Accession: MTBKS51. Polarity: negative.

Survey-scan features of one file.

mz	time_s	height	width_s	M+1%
415.751	1094	1.0e1	3	-
270.824	1094	6.1e0	6	-
294.820	1095	8.1e0	5	-
422.764	1095	1.0e1	4	-
573.684	1095	7.1e0	2	-
137.007	1096	5.5e1	32	-
334.786	1096	2.7e1	4	-
116.927	1096	1.5e1	9	-
150.915	1096	9.1e0	5	-
130.881	1096	8.1e0	6	-
263.866	1096	4.6e1	11	-
408.774	1097	1.2e1	4	-
217.857	1097	4.2e1	12	-
159.896	1097	8.1e0	8	-
336.854	1098	1.4e1	6	-
190.927	1098	5.9e1	15	-
453.775	1098	2.1e1	4	-
352.855	1099	1.9e1	3	-
129.879	1099	1.2e1	9	-
162.894	1099	1.0e1	7	-
453.787	1101	1.6e1	5	-
219.877	1102	6.1e0	5	-
128.928	1103	7.1e0	4	-
262.857	1103	3.0e1	8	-
180.895	1104	1.1e1	5	-
160.887	1104	1.0e1	5	-
173.870	1104	3.5e1	5	-
234.907	1104	6.1e0	4	-
206.969	1105	1.2e1	5	-
164.894	1105	9.1e0	5	-
162.927	1106	8.1e0	4	-
297.824	1107	8.1e0	4	-
174.875	1108	2.1e1	9	-
101.945	1108	6.1e0	8	-
117.929	1109	1.0e1	4	-
307.848	1109	2.4e1	6	-
103.917	1109	1.0e1	6	-
146.934	1110	3.2e1	7	-
160.888	1110	1.1e1	4	-
150.910	1110	1.1e1	5	-
162.889	1110	1.1e1	3	-
145.932	1111	2.3e1	2	-
162.977	1111	1.5e1	6	-
174.880	1111	1.6e1	6	-
183.013	1112	2.5e1	10	-
134.986	1112	9.1e0	8	-
217.859	1112	2.5e1	2	-
206.974	1112	1.5e1	3	-
158.895	1113	6.1e0	7	-
217.863	1114	2.4e1	4	-
190.929	1117	3.1e1	8	10
132.869	1117	1.0e1	8	-
162.984	1117	1.0e1	3	-
218.860	1117	2.0e1	4	-
174.875	1117	2.0e1	3	-
137.008	1118	5.7e1	32	-
134.984	1118	1.1e1	5	-
263.864	1118	3.2e1	5	-
160.883	1118	1.2e1	5	-
158.892	1118	8.1e0	3	-
206.969	1119	1.3e1	2	-
118.993	1119	7.7e0	10	-
129.881	1119	9.7e0	4	-
570.709	1120	8.7e0	3	-
164.895	1120	9.1e0	10	-
180.894	1121	7.1e0	5	-
116.929	1121	1.7e1	7	-
174.879	1121	1.4e1	3	-
152.900	1122	1.8e1	4	-
103.920	1122	1.5e1	13	-
134.986	1122	1.2e1	4	-
151.920	1122	6.1e0	3	-
218.861	1123	1.5e1	2	-
206.974	1124	1.8e1	5	-
174.871	1124	1.3e1	6	-
217.853	1129	1.6e1	5	-
183.014	1130	2.0e1	16	-
152.898	1130	1.4e1	5	-
336.857	1130	8.1e0	6	-
103.916	1131	8.1e0	5	-
118.989	1132	7.1e0	6	-
180.895	1133	6.7e0	4	-
164.894	1133	6.1e0	4	-
146.939	1134	2.2e1	4	-
150.916	1137	8.1e0	2	-
218.866	1138	1.5e1	5	-
152.890	1138	1.1e1	4	-
160.890	1138	1.0e1	4	-
146.936	1139	2.9e1	17	-
134.988	1140	1.2e1	4	-
352.852	1140	9.1e0	3	-
102.948	1141	3.6e1	5	-
183.014	1141	1.9e1	9	-
134.865	1141	1.1e1	5	-
159.892	1141	8.2e0	7	-
118.997	1141	7.2e0	8	-
190.922	1141	2.2e1	7	-
174.878	1141	1.1e1	5	-
118.990	1144	7.1e0	5	-
162.887	1144	1.0e1	5	-
190.928	1146	2.3e1	6	-
173.871	1146	1.9e1	4	-
162.893	1146	1.3e1	5	-
178.975	1146	8.7e0	4	-
234.915	1147	7.1e0	3	-
161.891	1147	6.1e0	4	-
156.895	1147	9.1e0	6	-
117.934	1148	6.1e0	5	-
102.946	1148	3.1e1	5	-
145.929	1148	1.4e1	4	-
218.870	1149	1.9e1	4	-
159.894	1149	7.3e0	8	-
137.007	1150	5.9e1	9	-
183.011	1150	2.2e1	6	-
132.866	1150	7.1e0	4	-
190.926	1151	1.9e1	3	-
262.863	1151	1.3e1	7	-
180.902	1151	7.9e0	5	-
160.891	1153	1.3e1	5	-
174.875	1153	8.6e0	7	-
162.978	1153	1.1e1	5	-
162.894	1153	1.1e1	3	-
116.932	1154	1.2e1	5	-
217.857	1154	8.7e0	2	-
156.890	1155	6.3e0	4	-
134.867	1155	8.1e0	9	-
178.976	1156	1.2e1	7	-
105.935	1156	1.0e1	2	-
118.993	1157	8.1e0	8	-
173.867	1158	1.7e1	7	-
162.893	1158	1.4e1	3	-
162.981	1159	1.2e1	8	-
156.895	1161	7.1e0	6	-
183.014	1163	2.5e1	9	-
180.894	1163	8.1e0	3	-
118.990	1164	1.0e1	4	-
174.874	1164	1.0e1	3	-
134.863	1165	1.2e1	5	-
